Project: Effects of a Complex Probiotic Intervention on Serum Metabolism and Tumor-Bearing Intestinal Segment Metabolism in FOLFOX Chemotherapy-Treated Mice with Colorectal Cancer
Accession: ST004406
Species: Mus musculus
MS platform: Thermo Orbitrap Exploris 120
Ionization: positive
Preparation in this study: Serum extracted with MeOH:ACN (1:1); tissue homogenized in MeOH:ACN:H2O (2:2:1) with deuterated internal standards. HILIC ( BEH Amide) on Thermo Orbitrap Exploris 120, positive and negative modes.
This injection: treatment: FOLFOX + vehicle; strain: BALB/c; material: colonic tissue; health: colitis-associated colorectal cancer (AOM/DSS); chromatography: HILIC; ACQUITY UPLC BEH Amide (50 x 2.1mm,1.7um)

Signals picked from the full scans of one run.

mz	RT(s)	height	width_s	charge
72.081	233	2.0e6	17	1
272.172	233	1.1e6	5	-
348.071	233	7.6e5	5	-
446.236	233	7.2e5	4	-
330.073	233	5.7e5	16	-
107.967	233	5.3e5	14	-
128.953	233	4.7e5	13	-
413.203	233	4.2e5	3	-
129.102	233	4.0e5	48	-
352.055	233	2.4e5	10	-
256.094	233	2.3e5	4	-
192.098	233	2.2e5	8	-
186.124	233	2.2e5	10	-
436.243	234	8.2e5	4	2
156.149	234	3.5e5	35	-
375.187	234	3.3e5	3	-
449.262	234	2.6e5	4	2
235.092	235	9.9e5	4	-
165.051	235	9.0e5	43	-
302.146	235	2.9e5	4	-
78.956	235	2.3e5	14	-
276.119	235	1.3e6	3	-
89.107	235	1.3e6	18	-
243.109	235	1.1e6	4	-
217.082	235	6.5e5	3	-
298.101	235	4.4e5	3	-
474.267	235	3.6e5	4	-
350.183	235	3.4e5	8	-
389.178	235	3.1e5	3	-
272.975	235	2.8e5	5	-
282.035	235	2.4e5	4	-
334.172	235	2.3e5	4	-
83.060	236	2.6e6	49	-
290.207	236	1.6e6	4	1
249.119	236	1.1e6	4	-
342.166	236	7.2e5	3	1
545.287	236	6.3e5	4	-
140.002	236	5.0e5	55	-
181.028	236	4.1e5	56	-
598.306	236	3.6e5	6	2
343.234	236	3.5e5	5	-
221.077	236	3.5e5	3	-
140.118	236	2.6e5	52	-
285.119	237	2.6e6	6	1
306.076	237	2.0e6	6	1
345.084	237	1.5e6	4	1
355.092	237	1.3e6	3	-
177.033	237	1.0e6	7	-
343.209	237	9.2e5	6	1
417.209	237	7.3e5	3	-
377.074	237	6.2e5	3	-
331.111	237	6.1e5	4	-
349.100	237	6.0e5	5	-
300.155	237	6.0e5	6	-
391.194	237	5.0e5	3	-
367.066	237	4.6e5	5	-
231.109	237	4.4e5	4	-
361.058	237	3.9e5	4	-
309.129	237	3.6e5	4	-
323.102	237	2.9e5	7	-
286.140	237	2.7e5	4	-
302.985	237	2.5e5	6	-
389.048	237	2.4e5	4	-
562.155	237	2.3e5	3	-
430.704	238	1.8e6	4	2
205.082	238	1.5e6	6	1
427.205	238	4.4e5	4	-
210.133	238	2.6e5	8	-
262.176	238	1.2e6	5	-
303.130	238	1.1e6	4	-
303.177	238	8.8e5	4	-
340.198	238	4.3e5	3	-
306.051	238	2.6e5	3	-
227.064	238	2.4e5	4	-
249.046	238	2.2e5	4	-
386.240	238	2.2e5	5	-
227.114	239	1.6e6	4	1
271.104	239	7.1e5	12	-
284.085	239	6.2e5	3	-
388.231	239	4.5e5	4	-
245.124	239	4.4e5	4	-
266.160	239	4.2e5	4	-
347.204	239	4.0e5	9	-
288.130	239	3.9e5	3	-
373.220	239	3.2e5	5	-
270.070	239	2.7e5	3	1
133.097	239	2.7e5	11	-
374.203	240	1.2e6	3	-
367.198	240	1.1e6	7	1
274.103	240	6.0e5	4	-
244.093	240	4.9e5	3	-
248.088	240	3.2e5	4	-
306.130	240	2.9e5	5	-
333.177	240	2.6e5	4	-
403.230	240	2.6e5	2	-
373.184	240	2.5e5	3	-
447.220	240	2.0e6	3	1
116.070	240	1.9e6	53	1
142.938	240	1.7e6	4	-
144.982	240	1.2e6	53	-
332.076	240	8.5e5	5	-
164.920	240	8.0e5	6	-
503.258	240	7.5e5	3	-
322.070	240	5.8e5	5	-
180.894	240	4.5e5	6	-
136.061	240	2.8e5	26	-
521.101	240	2.7e5	3	-
565.139	241	1.3e6	3	-
262.888	241	1.2e6	3	-
278.862	241	9.5e5	3	-
247.093	241	8.3e5	4	-
148.080	241	7.5e5	6	-
158.912	241	6.6e5	4	-
177.123	241	4.9e5	18	-
272.088	241	4.8e5	4	-
226.084	241	4.2e5	4	-
341.182	241	4.1e5	4	1
398.811	241	3.8e5	3	-
345.106	241	3.6e5	3	-
382.837	241	3.3e5	3	-
294.836	241	2.9e5	3	-
288.119	241	2.2e5	3	-
262.103	242	2.6e6	4	1
235.092	242	1.9e6	4	1
381.115	242	1.0e6	4	-
128.071	242	9.5e5	47	-
233.113	242	7.0e5	3	-
146.980	242	5.9e5	55	-
191.066	242	4.6e5	4	-
298.101	242	3.6e5	4	-
257.161	242	3.4e5	5	-
166.086	242	2.8e5	53	-
374.145	242	2.6e5	3	-
150.058	242	2.4e5	58	-
300.203	242	1.3e6	6	1
248.160	242	1.0e6	12	-
433.205	242	5.7e5	3	-
346.172	242	5.4e5	3	-
247.129	242	5.4e5	3	-
332.193	242	4.4e5	3	-
318.177	242	4.0e5	8	-
332.156	242	3.9e5	6	-
397.165	242	3.1e5	8	-
464.124	242	2.9e5	3	-
224.103	242	2.8e5	10	-
219.097	242	2.6e5	3	-
470.247	242	2.5e5	4	-
150.605	242	2.2e5	5	-
262.151	243	1.5e6	10	1
418.205	243	1.2e6	3	1
414.246	243	1.2e6	5	1
278.160	243	5.3e5	4	2
397.208	243	5.0e5	7	-
404.213	243	3.7e5	4	-
241.031	243	3.4e5	22	-
133.133	243	3.2e5	6	-
404.168	243	2.3e5	6	-
879.418	243	2.2e5	3	-
276.192	244	1.1e6	4	1
411.745	244	1.0e6	8	2
351.159	244	6.9e5	8	1
203.103	244	6.9e5	5	-
430.193	244	5.8e5	3	-
221.113	244	4.7e5	4	-
261.119	244	4.4e5	3	-
156.964	244	4.2e5	6	-
488.235	244	3.4e5	3	-
178.946	244	2.4e5	6	-
335.074	245	9.4e5	3	-
292.114	245	8.1e5	3	-
359.204	245	5.2e5	8	-
370.052	245	4.7e5	6	-
329.157	245	3.7e5	3	-
418.242	245	3.2e5	11	-
615.358	245	2.7e5	3	-
319.198	245	2.6e5	6	-
387.199	245	2.3e5	4	-
390.198	245	2.3e5	3	-
324.059	245	7.3e5	6	-
416.251	245	7.0e5	5	1
214.969	245	4.7e5	5	-
346.041	245	3.8e5	5	-
490.947	245	2.5e5	2	-
230.943	245	2.3e5	4	-
426.048	245	2.2e5	6	-
341.096	246	1.7e6	2	-
319.114	246	1.5e6	3	-
405.198	247	1.6e6	3	1
250.645	247	1.2e6	3	2
633.332	247	3.0e5	5	-
333.188	247	2.3e5	8	-
500.283	247	2.2e5	3	-
317.193	247	2.5e6	6	1
180.088	247	1.9e6	3	-
416.225	247	7.3e5	6	1
315.203	247	7.3e5	8	-
246.108	247	6.3e5	3	-
626.308	247	5.9e5	3	2
673.352	247	5.1e5	3	-
460.252	247	3.7e5	5	-
